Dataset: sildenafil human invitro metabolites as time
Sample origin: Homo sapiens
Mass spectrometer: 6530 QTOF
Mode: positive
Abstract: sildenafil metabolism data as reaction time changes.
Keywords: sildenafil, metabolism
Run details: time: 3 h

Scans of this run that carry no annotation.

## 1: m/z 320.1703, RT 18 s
125.0573 (15.2),
128.9432 (24.2),
132.9087 (10.1),
134.0326 (8.0),
159.8423 (5.9),
159.8937 (36.3),
160.9149 (37.3),
164.8806 (40.6),
174.8605 (13.9),
174.9247 (5.9),
184.8741 (24.6),
188.7754 (5.4),
188.9319 (34.5),
195.9309 (6.2),
196.8394 (100.0),
197.0078 (6.9),
202.8997 (71.8),
203.0230 (6.0),
207.1838 (6.1),
236.2122 (5.9),
240.1880 (5.9),
245.1820 (5.9)

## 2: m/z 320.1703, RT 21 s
100.0427 (30.6),
105.0694 (33.9),
105.0986 (12.3),
111.9134 (100.0),
112.9032 (11.9),
130.8714 (25.7),
137.1537 (6.2),
144.9146 (56.2),
152.8992 (67.3),
154.8966 (19.9),
184.9038 (12.3),
193.8336 (11.5),
200.9274 (18.6),
234.8619 (26.1),
234.8943 (11.2),
244.7967 (6.1),
306.0053 (5.2)

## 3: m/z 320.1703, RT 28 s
101.0462 (21.5),
115.1393 (4.2),
121.0632 (14.3),
125.0561 (37.9),
125.1260 (6.6),
132.8831 (12.6),
138.0397 (4.3),
144.9073 (13.2),
160.8983 (22.6),
172.9357 (12.3),
184.8898 (11.6),
191.8996 (9.3),
202.9079 (100.0),
232.8658 (27.3),
252.2602 (5.0),
255.3058 (5.8),
274.2019 (6.6),
301.3649 (4.2),
302.3727 (4.4),
305.3748 (4.3),
311.1739 (5.1)

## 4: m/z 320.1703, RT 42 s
101.0485 (49.5),
107.0474 (9.1),
130.8825 (32.5),
144.9289 (62.8),
145.0048 (7.3),
151.0424 (30.3),
158.9180 (8.5),
171.0651 (50.2),
172.9293 (27.8),
174.1022 (18.3),
188.9071 (13.8),
202.9076 (100.0),
216.0734 (15.7),
241.7253 (5.3),
251.9372 (6.8),
254.7847 (5.3),
256.8317 (20.2),
256.9182 (5.2)

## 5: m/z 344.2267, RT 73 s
105.0157 (7.8),
110.9660 (19.5),
114.0363 (15.6),
126.9812 (16.8),
140.9212 (45.2),
154.8595 (100.0),
156.8890 (32.2),
163.9356 (10.0),
169.0332 (5.8),
172.8610 (64.5),
172.8974 (12.5),
184.8949 (32.3),
196.8417 (48.0),
201.1200 (24.9),
227.8694 (75.9),
228.8692 (14.5),
229.1538 (9.6),
242.9017 (8.9),
243.8751 (5.6),
264.8326 (5.6),
314.9725 (5.6),
315.7960 (5.7)

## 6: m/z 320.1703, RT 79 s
111.0314 (4.2),
114.8712 (38.1),
117.0550 (7.5),
126.9426 (17.3),
142.0899 (7.3),
146.0482 (5.7),
156.0143 (48.1),
156.0785 (5.8),
172.8697 (28.0),
173.8742 (4.9),
180.8651 (4.1),
182.9283 (10.9),
184.9010 (30.5),
197.8919 (6.8),
202.9021 (100.0),
220.9209 (13.0),
229.0875 (8.3),
267.1947 (4.1),
301.8438 (4.9),
306.3209 (4.3)

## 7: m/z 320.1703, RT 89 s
100.0461 (29.8),
110.0733 (43.5),
111.0392 (62.9),
114.0542 (44.6),
116.9692 (26.2),
120.0800 (16.6),
124.9940 (31.1),
125.0182 (15.7),
125.0600 (18.1),
127.0493 (17.9),
127.0891 (36.0),
129.9018 (25.3),
134.8900 (26.0),
138.9587 (42.7),
161.0573 (100.0),
168.1032 (57.0),
190.9739 (17.8),
191.0147 (13.8),
192.8862 (21.8),
202.9193 (27.1),
202.9431 (22.9),
209.1582 (49.4)

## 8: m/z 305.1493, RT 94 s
100.9611 (46.9),
103.9895 (30.6),
105.0654 (43.3),
107.0501 (29.0),
111.0813 (75.0),
114.9801 (38.0),
126.9734 (28.6),
127.9979 (19.0),
128.9409 (32.0),
128.9955 (22.6),
129.1028 (100.0),
130.0811 (19.0),
130.9836 (26.3),
143.0085 (45.4),
144.8630 (57.7),
153.0281 (56.4),
154.9722 (42.1),
157.0196 (76.2),
159.0134 (40.8),
160.9046 (63.7),
183.0386 (43.6),
299.7540 (46.6)

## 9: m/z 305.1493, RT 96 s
108.9138 (17.5),
114.9574 (18.4),
114.9860 (20.4),
115.9975 (40.8),
116.8700 (31.5),
116.8941 (21.7),
125.9712 (23.5),
127.9922 (35.0),
128.9958 (69.5),
132.9879 (24.5),
145.0196 (56.1),
155.0132 (39.3),
157.0263 (100.0),
181.0029 (17.5),
183.0422 (35.6),
184.0508 (36.7),
184.8320 (30.1),
185.0303 (22.7),
194.0939 (24.5),
202.9193 (21.8),
223.0285 (22.2),
225.0666 (24.5)

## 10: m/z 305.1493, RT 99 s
100.9652 (20.6),
112.0747 (24.3),
115.9878 (26.9),
125.9811 (24.1),
127.9813 (31.9),
128.8495 (20.6),
128.9965 (100.0),
130.0009 (21.1),
130.9936 (19.8),
140.9959 (18.7),
142.0035 (21.1),
145.0172 (36.0),
151.9937 (26.1),
154.0157 (29.1),
155.0112 (58.9),
157.0243 (57.2),
159.0202 (21.0),
179.0126 (31.3),
183.0392 (35.3),
184.0425 (25.7),
185.0549 (19.3),
198.0429 (43.3)

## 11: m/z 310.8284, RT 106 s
112.1106 (63.4),
174.9623 (8.0),
190.7754 (8.9),
195.0997 (8.1),
199.2519 (8.5),
212.8493 (100.0),
240.1525 (8.8),
244.0258 (10.3),
244.1791 (8.8),
287.8084 (9.9),
303.0585 (8.9)

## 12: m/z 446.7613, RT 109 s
156.8866 (1.1),
158.8896 (1.3),
174.8935 (12.9),
176.8904 (1.8),
212.8509 (100.0),
212.9558 (1.3),
213.0286 (1.5),
214.8471 (25.4),
250.8067 (1.1)

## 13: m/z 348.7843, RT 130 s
121.1306 (9.2),
138.9886 (37.2),
194.0381 (10.1),
212.8540 (100.0),
214.8451 (18.2),
217.9875 (9.2),
267.0551 (10.5),
275.1697 (9.4),
295.1579 (10.2),
306.3158 (9.3),
308.3035 (10.5),
308.7055 (9.5),
332.2817 (9.4),
334.8961 (9.1),
336.0081 (9.2)

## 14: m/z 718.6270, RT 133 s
174.8929 (5.4),
176.8955 (1.1),
212.8513 (100.0),
213.0270 (1.3),
214.8490 (19.8),
216.8510 (1.2),
250.8069 (1.1),
292.8159 (3.8),
310.8259 (1.1),
330.7726 (50.4),
332.7711 (12.6),
348.7834 (4.9),
350.7833 (1.6),
368.7226 (5.1),
386.7391 (2.0),
388.7398 (1.4),
448.6962 (9.3),
450.6855 (3.1),
466.7051 (2.3)

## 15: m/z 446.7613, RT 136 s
156.8795 (1.6),
174.8944 (12.7),
176.8908 (1.5),
212.8515 (100.0),
213.0236 (1.2),
214.8482 (25.3)

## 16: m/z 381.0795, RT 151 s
107.8564 (7.0),
112.1139 (64.9),
113.1160 (51.8),
129.1402 (51.9),
132.0649 (7.9),
137.9311 (7.1),
148.1102 (20.2),
168.1856 (6.3),
187.0999 (8.8),
202.9091 (36.7),
220.9140 (54.3),
221.1112 (7.6),
222.8103 (8.7),
234.8724 (100.0),
235.8385 (15.6),
241.1738 (7.0),
254.9494 (8.2),
257.0638 (8.3),
275.1413 (7.9),
306.1756 (7.9),
328.2356 (7.0),
335.3075 (6.4)

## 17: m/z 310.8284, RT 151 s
118.9163 (67.0),
120.8890 (23.1),
132.8943 (12.2),
133.0338 (6.1),
135.0403 (47.4),
136.9330 (100.0),
139.9352 (9.6),
140.9677 (17.5),
154.9016 (5.3),
170.9053 (6.1),
182.8885 (20.1),
189.9137 (6.2),
190.0740 (17.5),
194.1555 (7.3),
198.0887 (10.0),
198.1108 (9.7),
212.8521 (16.7),
237.0963 (29.4),
238.2854 (14.8),
276.7294 (6.1),
280.0149 (5.2),
297.3552 (5.2)

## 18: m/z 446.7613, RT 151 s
107.0435 (3.9),
125.0644 (4.6),
136.9169 (1.7),
143.0797 (4.6),
156.8835 (2.6),
174.8975 (6.6),
200.0400 (2.4),
208.0338 (10.6),
212.8502 (100.0),
212.9314 (4.7),
213.0281 (2.6),
214.8448 (19.3),
216.8843 (1.9),
216.9206 (2.5),
232.8913 (1.6),
244.8449 (8.3),
249.8687 (4.7),
250.8794 (2.2),
269.1358 (1.7),
311.8224 (9.6),
330.7368 (3.3),
368.8037 (1.8)

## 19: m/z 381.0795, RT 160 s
110.0650 (14.1),
112.1134 (100.0),
113.1127 (11.5),
129.1342 (5.4),
129.1683 (3.6),
136.9263 (4.5),
139.0021 (3.4),
144.9504 (4.0),
202.9007 (24.8),
215.8689 (3.5),
220.9141 (25.1),
220.9488 (5.6),
230.8193 (3.3),
230.9573 (15.0),
232.8458 (7.3),
232.9226 (3.1),
241.1376 (3.5),
244.9028 (8.4),
245.8733 (5.4),
282.8730 (26.0),
337.1457 (6.6),
376.2841 (4.6)

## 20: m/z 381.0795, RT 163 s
111.0739 (25.2),
111.1123 (18.0),
112.0810 (55.7),
112.1088 (49.0),
113.1097 (50.9),
114.1199 (26.1),
120.0800 (12.7),
130.1382 (23.9),
136.0685 (47.8),
202.9021 (31.3),
215.8589 (15.1),
216.8503 (44.0),
220.9191 (100.0),
222.7468 (25.2),
227.8732 (11.7),
228.8721 (18.9),
252.1540 (23.3),
275.3436 (30.1),
290.8464 (27.0),
300.8708 (26.0),
324.8390 (11.7),
344.8248 (38.6)

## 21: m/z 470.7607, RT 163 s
106.0663 (23.0),
112.0918 (22.6),
130.0594 (12.7),
136.9278 (51.5),
156.8869 (56.1),
162.7964 (8.9),
165.0514 (7.6),
180.0789 (14.8),
216.8955 (100.0),
221.1175 (9.7),
225.1655 (18.7),
248.9928 (19.8),
249.8655 (23.4),
253.1814 (13.4),
254.8395 (17.3),
292.8178 (10.5),
296.8560 (22.0),
300.8887 (15.3),
329.8269 (21.2),
332.7952 (17.9),
338.7959 (14.8),
374.2293 (7.5)

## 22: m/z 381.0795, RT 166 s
110.9278 (7.7),
112.1135 (68.6),
113.1142 (35.4),
113.1516 (9.7),
129.1364 (38.2),
136.9290 (62.3),
138.9565 (30.3),
141.1072 (15.3),
149.9614 (8.7),
151.9308 (9.8),
176.9458 (56.9),
178.9917 (68.5),
202.9008 (10.7),
220.9237 (100.0),
232.8715 (27.8),
242.8678 (43.3),
256.7903 (7.8),
267.1302 (8.7),
282.8691 (24.1),
314.7287 (8.6),
327.0335 (11.8),
344.8054 (9.6)

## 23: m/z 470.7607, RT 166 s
105.0744 (16.7),
129.0946 (21.1),
130.0641 (49.1),
132.0831 (17.7),
136.9244 (83.6),
142.1245 (13.6),
156.8851 (13.7),
158.8771 (15.1),
198.8833 (28.2),
216.8959 (100.0),
232.8628 (25.1),
234.8673 (16.1),
240.8613 (28.2),
252.8856 (27.4),
256.1739 (16.6),
296.8645 (13.7),
299.2166 (17.2),
299.7879 (20.6),
300.8875 (32.8),
350.7958 (15.6),
366.7551 (22.1),
456.1464 (43.8)

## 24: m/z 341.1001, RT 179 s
110.0670 (15.4),
115.0911 (34.8),
120.8879 (20.3),
121.9508 (5.8),
135.9604 (26.1),
140.9195 (12.9),
145.8925 (10.9),
161.0896 (17.3),
173.1439 (5.1),
184.8925 (26.1),
202.9070 (58.3),
202.9741 (4.8),
204.9057 (100.0),
221.0620 (17.3),
221.0944 (7.8),
222.9114 (10.2),
243.0005 (32.8),
245.8160 (5.9),
281.8360 (6.9),
291.7943 (5.0),
313.7139 (5.8),
325.9629 (5.2)

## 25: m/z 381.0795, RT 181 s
112.1082 (50.1),
127.0704 (16.3),
129.1406 (9.7),
141.0680 (8.3),
174.8619 (11.7),
184.8945 (22.3),
188.8603 (8.4),
198.8836 (24.2),
202.9169 (38.7),
203.0902 (18.7),
203.1337 (12.7),
204.9444 (15.2),
212.9612 (9.8),
215.8726 (6.9),
220.9165 (100.0),
225.8947 (17.3),
242.8558 (25.7),
244.0539 (15.2),
265.2294 (9.9),
276.8138 (27.7),
339.1107 (9.1),
379.3819 (7.7)

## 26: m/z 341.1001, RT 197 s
122.0576 (11.5),
124.0817 (22.3),
136.9354 (17.6),
159.9054 (9.7),
160.9039 (4.0),
172.1122 (4.1),
182.9042 (11.0),
184.9032 (31.6),
187.8660 (7.7),
202.9087 (100.0),
215.8732 (31.4),
220.9149 (64.4),
221.1176 (7.6),
222.8645 (12.2),
222.9053 (12.4),
222.9325 (8.3),
238.8697 (36.3),
245.9355 (5.1),
254.8298 (15.3),
254.8986 (6.1),
280.8917 (9.4),
280.9257 (8.3)

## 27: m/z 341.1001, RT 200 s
104.9358 (21.3),
120.0854 (10.5),
136.9321 (21.6),
140.9252 (60.2),
144.0895 (18.6),
152.8967 (43.3),
156.8998 (6.1),
182.1061 (5.2),
182.9072 (13.9),
183.9143 (17.7),
198.8758 (13.4),
202.9122 (100.0),
203.1349 (6.8),
205.9599 (9.4),
220.9181 (67.9),
232.8705 (11.0),
244.8800 (12.8),
244.9304 (5.3),
246.8655 (23.9),
263.8126 (26.4),
278.8420 (19.3),
282.8768 (16.4)

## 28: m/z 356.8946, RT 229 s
103.0888 (26.7),
109.0303 (17.8),
110.0354 (28.3),
127.0363 (22.3),
141.1023 (100.0),
154.0626 (21.1),
155.1202 (23.9),
155.1493 (33.7),
166.0221 (56.1),
178.9540 (47.8),
182.9106 (35.5),
183.9075 (24.1),
198.8844 (11.1),
200.9219 (54.1),
202.9071 (47.0),
209.0238 (12.0),
220.9145 (21.3),
222.9147 (26.1),
233.8782 (11.5),
240.8550 (16.7),
249.7770 (8.4),
282.8730 (14.9)

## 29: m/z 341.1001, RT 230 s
134.9000 (17.4),
136.9270 (35.3),
140.9507 (17.7),
142.0826 (5.9),
159.9034 (15.4),
160.9048 (27.9),
168.8924 (8.1),
182.9241 (17.2),
183.9035 (7.1),
184.9019 (16.2),
186.9015 (9.4),
190.8484 (24.0),
196.8643 (17.0),
202.9072 (100.0),
203.0225 (5.9),
203.0975 (10.0),
204.8182 (44.5),
204.9072 (7.0),
220.9174 (7.0),
222.9118 (26.6),
225.8261 (7.8),
264.0669 (6.0)

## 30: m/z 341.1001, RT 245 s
103.9800 (1.9),
125.9706 (3.5),
142.8775 (11.4),
147.0941 (1.9),
148.8908 (1.9),
174.8658 (6.1),
174.8944 (14.0),
174.9567 (2.3),
178.8656 (10.2),
180.9392 (5.0),
184.8979 (29.4),
187.8693 (17.4),
187.9544 (1.9),
198.8889 (18.4),
198.9179 (9.5),
200.9164 (7.6),
202.9084 (100.0),
204.9119 (10.9),
208.8184 (7.3),
220.9138 (12.5),
221.7863 (3.5),
245.7647 (2.3)

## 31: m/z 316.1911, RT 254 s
107.0506 (100.0),
108.0773 (6.8),
110.0646 (13.1),
118.9175 (45.0),
119.0454 (20.7),
120.9547 (29.5),
136.0444 (13.6),
136.9349 (42.0),
151.0725 (31.6),
152.9023 (46.8),
154.9084 (8.4),
160.9075 (6.7),
182.9091 (26.3),
193.0914 (7.8),
198.8859 (15.2),
200.9165 (14.0),
202.9022 (22.2),
214.8553 (35.9),
216.8876 (7.1),
220.9195 (9.0),
232.8714 (16.7),
240.8566 (4.4)

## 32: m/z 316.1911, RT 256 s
107.0479 (100.0),
112.9029 (8.7),
115.0397 (6.6),
115.0810 (8.8),
118.9247 (4.6),
119.0464 (57.4),
120.0500 (4.3),
120.9610 (4.2),
121.0572 (7.0),
136.0511 (11.9),
136.9292 (24.5),
151.0848 (6.4),
152.9037 (3.6),
182.9074 (19.7),
183.9052 (7.7),
198.8821 (13.5),
200.9119 (6.3),
202.9018 (6.3),
214.8213 (3.4),
214.8646 (4.6),
218.8596 (8.5),
224.9176 (5.3)

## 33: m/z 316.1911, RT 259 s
107.0464 (77.6),
116.0354 (6.2),
118.9159 (49.2),
119.0469 (15.6),
134.0679 (19.0),
136.0713 (8.3),
136.9304 (100.0),
151.0764 (48.9),
152.0722 (15.1),
152.9036 (18.7),
156.8984 (7.3),
178.8999 (9.6),
182.9079 (13.5),
183.9076 (19.9),
198.8915 (45.5),
200.9264 (10.9),
214.8618 (10.4),
216.8558 (12.8),
264.8619 (26.3),
274.8371 (7.2),
282.8705 (10.2),
300.1730 (14.8)

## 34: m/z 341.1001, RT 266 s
100.0460 (7.8),
134.0580 (8.9),
135.8634 (4.7),
136.9275 (4.8),
152.8983 (6.9),
180.8958 (1.4),
184.8984 (18.0),
185.2098 (6.8),
186.0534 (1.5),
195.0824 (1.7),
202.9073 (100.0),
204.0042 (2.6),
206.8997 (5.5),
220.9184 (22.1),
222.9152 (5.2),
234.0703 (1.4),
242.9663 (2.1),
301.1352 (1.7),
328.0073 (2.0)

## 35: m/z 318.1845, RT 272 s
100.0441 (50.1),
119.0845 (34.0),
120.9496 (86.4),
132.0797 (27.4),
136.9255 (57.9),
146.0641 (25.5),
148.9020 (34.8),
152.9071 (46.9),
153.9048 (14.4),
159.0815 (53.4),
160.0975 (35.1),
183.9110 (84.8),
184.8997 (69.1),
187.0918 (12.0),
194.9642 (14.0),
200.9132 (44.8),
201.9185 (33.9),
202.9047 (100.0),
222.8757 (12.0),
240.8549 (40.9),
256.8156 (37.0),
264.8613 (53.9)

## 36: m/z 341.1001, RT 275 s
111.0692 (18.6),
112.0794 (30.7),
134.0963 (18.2),
136.8731 (13.8),
136.9265 (7.1),
137.1028 (10.0),
160.8958 (7.9),
162.1230 (7.7),
178.0856 (7.7),
183.9128 (23.1),
196.1068 (11.7),
200.9198 (25.8),
202.9096 (100.0),
204.9103 (9.6),
220.9188 (53.1),
222.9162 (10.4),
223.1146 (12.0),
228.8674 (16.2),
242.8855 (11.6),
263.8168 (21.6),
264.8860 (17.3),
312.0363 (7.1)

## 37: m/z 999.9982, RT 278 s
183.0351 (2.4),
204.0357 (2.3),
273.8988 (2.7),
301.7244 (2.3),
357.1269 (2.4),
382.7098 (100.0),
382.8646 (6.1),
382.9403 (17.5),
382.9864 (5.1),
445.1240 (3.1),
453.9625 (2.3),
522.1805 (10.6),
589.8060 (3.1),
655.0039 (2.0),
686.8914 (2.0),
749.0570 (2.4),
774.5871 (2.0),
870.4460 (2.0),
907.2538 (2.3),
948.7849 (8.6),
948.9669 (2.4),
975.9996 (2.3)

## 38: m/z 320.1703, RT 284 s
118.9154 (7.7),
120.9629 (5.8),
130.8966 (4.7),
134.9037 (4.7),
136.9236 (19.9),
152.8999 (15.3),
159.8945 (18.4),
161.9138 (4.7),
178.8851 (14.0),
182.9193 (5.1),
184.8962 (10.3),
196.8401 (11.0),
200.0404 (5.9),
200.9143 (8.5),
202.9083 (100.0),
203.0964 (4.3),
204.0377 (6.8),
214.8401 (9.8),
220.9123 (12.3),
231.8706 (8.6),
276.8253 (8.1),
286.7751 (4.3)

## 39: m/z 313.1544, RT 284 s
103.0521 (36.5),
105.0715 (8.2),
118.9205 (25.2),
120.0797 (52.4),
131.0821 (18.5),
134.8904 (92.1),
136.0548 (25.2),
136.9357 (62.1),
151.0763 (10.1),
152.9037 (100.0),
154.8950 (7.8),
156.9535 (21.3),
175.9131 (12.9),
191.8857 (7.2),
198.8889 (35.4),
202.9060 (7.5),
204.8985 (11.9),
214.8613 (32.3),
215.8396 (14.0),
232.8695 (14.1),
234.8862 (9.1),
265.0253 (9.3)

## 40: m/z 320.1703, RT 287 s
101.0603 (4.0),
120.9525 (30.2),
121.9661 (4.1),
125.0595 (7.9),
150.9041 (19.5),
153.9133 (11.1),
160.8974 (9.8),
171.0678 (11.6),
182.9151 (5.3),
183.9066 (9.0),
184.8983 (12.6),
202.9086 (100.0),
203.0696 (3.3),
204.9116 (3.9),
214.8577 (28.9),
220.8237 (3.8),
220.9180 (30.8),
222.9226 (4.0),
222.9662 (2.9),
272.8441 (9.8),
272.9024 (2.8),
311.8017 (21.4)

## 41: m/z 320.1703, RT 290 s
100.0452 (13.3),
110.0664 (30.6),
118.9159 (8.4),
124.9291 (7.0),
125.0631 (6.3),
126.0685 (16.8),
159.0532 (25.7),
160.9104 (6.4),
165.9155 (6.9),
168.9038 (68.9),
179.9819 (25.2),
184.9054 (6.0),
189.8905 (16.4),
189.9307 (8.2),
200.9216 (18.0),
202.9076 (100.0),
203.0148 (5.2),
212.8604 (11.7),
216.1130 (11.1),
216.9180 (5.8),
220.9064 (44.8),
284.8812 (5.8)

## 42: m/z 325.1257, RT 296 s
104.0581 (2.7),
120.8866 (4.3),
121.9470 (7.6),
122.9484 (5.5),
132.0575 (2.7),
136.9278 (12.1),
140.9088 (8.9),
151.0031 (6.5),
162.8726 (15.0),
162.9204 (3.1),
174.8662 (4.1),
184.9023 (6.6),
186.9132 (11.6),
193.8642 (2.4),
202.9061 (100.0),
203.0801 (2.7),
206.9877 (3.4),
215.8834 (5.0),
220.9223 (14.3),
222.9236 (3.4),
227.8798 (4.4),
248.1985 (5.1)

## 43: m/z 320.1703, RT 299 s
100.0459 (8.3),
100.9494 (8.0),
104.0810 (3.7),
118.9214 (12.2),
120.9580 (17.1),
128.9214 (14.6),
136.9288 (4.6),
151.0466 (9.1),
160.8977 (9.0),
184.8994 (37.2),
202.9062 (100.0),
204.0197 (6.8),
216.9078 (8.0),
220.9159 (61.9),
222.8664 (4.6),
225.8830 (5.3),
237.1355 (3.9),
256.8182 (4.7),
258.9207 (18.7),
262.8814 (20.2),
273.7502 (7.3),
302.1703 (3.9)

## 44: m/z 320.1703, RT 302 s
111.9813 (23.8),
118.9142 (10.3),
140.9087 (4.4),
140.9585 (14.1),
142.9000 (4.7),
158.9173 (4.9),
168.8976 (7.4),
171.8840 (13.0),
182.9043 (29.5),
187.0641 (8.3),
196.8636 (7.7),
198.8804 (4.1),
200.1157 (5.4),
202.9096 (100.0),
208.8577 (7.1),
220.9261 (9.1),
239.8550 (9.7),
244.8710 (11.7),
246.8291 (5.8),
256.8249 (27.6),
262.8914 (4.6),
286.7928 (7.2)

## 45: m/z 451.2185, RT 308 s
120.0823 (100.0),
121.0865 (21.5),
130.0628 (10.5),
152.0529 (19.4),
163.0288 (12.3),
198.8895 (26.7),
216.9034 (25.5),
220.0857 (10.2),
244.8773 (9.2),
249.9618 (8.0),
254.8410 (54.6),
258.8699 (13.9),
269.7743 (6.9),
270.8078 (16.3),
272.8609 (6.6),
281.1462 (12.3),
292.8570 (15.2),
293.8234 (10.9),
303.7852 (20.0),
332.7990 (6.5),
344.7579 (18.1),
413.9769 (13.8)

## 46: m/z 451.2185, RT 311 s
107.0491 (6.5),
120.0792 (100.0),
120.1372 (1.9),
121.0853 (9.8),
136.9355 (4.4),
140.1426 (3.6),
216.8954 (13.8),
216.9435 (2.4),
217.1004 (4.6),
226.8036 (1.8),
233.0827 (3.7),
246.8161 (1.7),
270.7954 (4.6),
286.7839 (11.2),
286.8956 (4.2),
288.8193 (2.1),
304.7010 (3.6),
318.8259 (10.0),
334.8019 (2.6),
352.9349 (2.5),
359.8614 (1.7),
372.2319 (11.2)

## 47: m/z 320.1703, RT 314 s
117.9320 (14.6),
125.0586 (40.0),
127.9817 (14.7),
134.8910 (14.6),
136.9304 (29.2),
140.9424 (3.1),
141.8941 (12.2),
143.8771 (12.5),
153.8260 (10.5),
153.9143 (9.2),
153.9422 (7.5),
182.9078 (21.1),
184.8925 (74.0),
202.9111 (100.0),
214.8584 (7.6),
215.8559 (6.9),
220.9191 (77.3),
220.9895 (4.6),
230.8679 (15.5),
256.8115 (4.4),
258.8661 (3.4),
304.8428 (9.3)

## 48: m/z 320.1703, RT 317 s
102.9397 (5.4),
105.9509 (7.6),
122.9113 (7.7),
122.9492 (6.6),
147.9022 (16.1),
159.8946 (21.0),
170.8876 (11.0),
178.8972 (8.8),
182.9105 (2.6),
183.9273 (5.2),
184.8913 (6.4),
186.9194 (3.2),
195.1334 (3.1),
197.8552 (9.3),
202.9082 (100.0),
206.8974 (5.3),
215.8634 (10.2),
220.8401 (4.4),
220.9213 (21.8),
246.8871 (4.6),
256.8016 (4.9),
257.1273 (2.4)

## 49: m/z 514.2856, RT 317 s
101.0478 (64.9),
110.0728 (15.0),
111.0922 (26.1),
111.1480 (4.6),
114.1403 (4.2),
136.0712 (100.0),
139.0937 (59.6),
157.0791 (40.1),
173.0862 (5.3),
186.8495 (5.8),
210.9224 (10.0),
248.8889 (15.5),
318.8543 (9.2),
328.8701 (4.4),
340.8170 (22.8),
358.1286 (5.3),
394.7944 (16.2),
409.7911 (5.1),
410.8949 (7.5),
457.6885 (4.2)

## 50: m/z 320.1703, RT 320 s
105.9502 (15.0),
109.0242 (11.1),
110.0676 (10.6),
118.9169 (41.0),
122.9413 (4.9),
127.0399 (18.2),
134.0882 (18.2),
134.1238 (7.1),
138.0003 (9.4),
140.9540 (18.6),
182.8973 (5.4),
184.8985 (57.8),
186.9116 (12.3),
196.9543 (15.3),
201.9292 (6.6),
202.9110 (100.0),
214.8493 (15.1),
220.9132 (5.3),
225.0419 (5.7),
228.9055 (7.0),
240.8280 (5.3),
242.8839 (6.2)

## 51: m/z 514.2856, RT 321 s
100.0453 (100.0),
100.0716 (16.5),
100.0936 (9.3),
141.0954 (6.3),
143.9806 (5.5),
176.9968 (10.3),
185.8024 (6.2),
263.0909 (25.9),
279.2676 (58.5),
279.3358 (16.4),
300.8412 (13.4),
311.1789 (15.8),
327.8451 (23.2),
329.8450 (8.2),
337.0394 (7.5),
342.8063 (22.0),
354.7728 (12.3),
376.7694 (16.7),
406.1230 (20.2),
414.7591 (5.2),
455.7086 (5.2),
479.3153 (34.1)

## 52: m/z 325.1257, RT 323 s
101.0464 (6.1),
112.8972 (16.7),
112.9568 (2.5),
125.9067 (2.6),
128.9455 (4.7),
136.0109 (6.7),
136.9292 (2.6),
152.9039 (22.7),
161.0258 (35.0),
162.8777 (3.4),
184.8888 (11.6),
187.8659 (8.7),
202.9071 (100.0),
202.9983 (3.3),
203.9116 (14.9),
204.9194 (3.6),
208.0655 (6.9),
214.8480 (2.3),
214.9458 (3.3),
220.9195 (33.6),
227.1173 (2.5),
278.8950 (17.3)

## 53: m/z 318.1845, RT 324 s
106.0722 (27.0),
118.0593 (18.8),
118.9183 (30.0),
120.9560 (10.5),
140.9365 (5.5),
143.0767 (19.2),
144.0798 (14.5),
160.9552 (9.2),
170.0611 (9.4),
178.9046 (7.5),
180.9941 (10.9),
182.9100 (100.0),
184.9037 (32.2),
198.8852 (30.9),
200.9197 (73.5),
202.9103 (83.4),
214.8625 (55.3),
220.8890 (46.5),
230.9039 (20.8),
260.9066 (23.5),
264.8766 (6.8),
282.8880 (14.9)

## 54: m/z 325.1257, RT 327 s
100.0773 (43.7),
128.8785 (6.0),
136.9379 (6.4),
140.9557 (21.3),
140.9878 (3.2),
144.9200 (39.3),
145.0324 (3.2),
151.9166 (3.3),
152.8985 (19.9),
158.9010 (11.7),
166.1713 (3.3),
201.2537 (9.9),
202.9108 (100.0),
214.8499 (18.6),
220.9206 (46.9),
221.0878 (9.9),
222.9171 (6.4),
286.8057 (6.4),
286.8623 (4.1),
303.7868 (6.4)

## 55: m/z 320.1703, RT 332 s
100.9866 (30.7),
101.0508 (34.3),
120.9530 (100.0),
125.0567 (49.3),
137.8743 (21.3),
139.8952 (27.1),
141.8806 (32.3),
143.0811 (20.3),
147.0740 (63.5),
150.9121 (9.4),
151.0636 (18.6),
152.8994 (22.9),
166.0742 (8.7),
182.9130 (16.1),
184.9067 (9.4),
201.9094 (34.1),
202.9053 (89.7),
220.9166 (32.1),
234.8723 (42.1),
244.8825 (55.2),
254.8201 (25.4),
293.7677 (20.5)

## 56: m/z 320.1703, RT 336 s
125.0583 (21.3),
136.9178 (22.8),
152.8956 (29.8),
160.8939 (8.6),
160.9172 (5.3),
163.9416 (14.8),
168.9070 (20.5),
169.8794 (11.5),
171.0672 (6.4),
184.8251 (3.6),
184.9027 (25.3),
197.8599 (20.4),
202.9065 (100.0),
203.2433 (2.9),
213.8601 (15.5),
215.8588 (33.8),
220.9203 (50.1),
232.8398 (24.2),
244.8745 (8.7),
245.8417 (42.2),
246.0253 (5.7),
308.3434 (2.9)

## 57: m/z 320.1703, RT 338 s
113.0596 (6.4),
118.9212 (23.7),
120.9501 (10.4),
128.8722 (4.6),
134.8848 (30.8),
136.9323 (12.0),
141.8880 (7.8),
145.1015 (15.6),
151.0077 (6.4),
152.9077 (4.4),
153.9062 (24.3),
159.8860 (18.3),
168.8697 (19.4),
184.8984 (37.6),
197.8631 (4.8),
200.9313 (17.5),
202.9076 (100.0),
202.9837 (5.1),
215.8613 (8.7),
220.9194 (17.6),
242.8812 (12.1),
264.8891 (7.3)

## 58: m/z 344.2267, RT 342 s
116.0564 (7.6),
117.9770 (5.8),
118.9224 (100.0),
134.8926 (31.7),
134.9754 (6.5),
147.1115 (35.1),
151.0707 (7.6),
163.1157 (30.3),
198.8807 (64.7),
212.8707 (15.5),
240.8483 (55.3),
241.1652 (16.5),
242.8981 (16.6),
244.8784 (18.5),
245.7216 (5.6),
258.8623 (95.2),
260.9178 (6.9),
262.2711 (5.8),
264.8244 (8.9),
268.8533 (9.8),
276.1205 (6.6),
281.0888 (9.8)

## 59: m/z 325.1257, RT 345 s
118.0544 (6.9),
118.9332 (11.9),
126.9795 (6.6),
127.0010 (6.3),
129.0672 (8.1),
133.9597 (2.7),
142.9454 (9.4),
152.9061 (3.6),
152.9346 (2.7),
163.1086 (6.2),
174.8777 (19.8),
176.8923 (7.6),
184.8934 (6.1),
186.8662 (28.1),
189.1523 (11.7),
201.9224 (25.4),
202.9122 (100.0),
203.9172 (6.1),
203.9621 (3.1),
220.9162 (11.9),
238.8919 (3.8),
311.2162 (2.3)

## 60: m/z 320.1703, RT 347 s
101.9312 (8.8),
103.9567 (4.5),
113.1474 (8.4),
118.9223 (13.4),
125.0622 (8.3),
143.8844 (9.6),
148.9292 (5.4),
150.9093 (28.7),
159.8969 (9.7),
165.9224 (18.4),
182.9064 (52.7),
183.9047 (6.1),
184.8942 (15.1),
185.0237 (16.1),
186.9126 (38.7),
192.1011 (9.3),
202.9053 (61.4),
216.8922 (9.5),
220.9145 (100.0),
239.8932 (6.1),
240.8551 (25.0),
256.8296 (6.3)
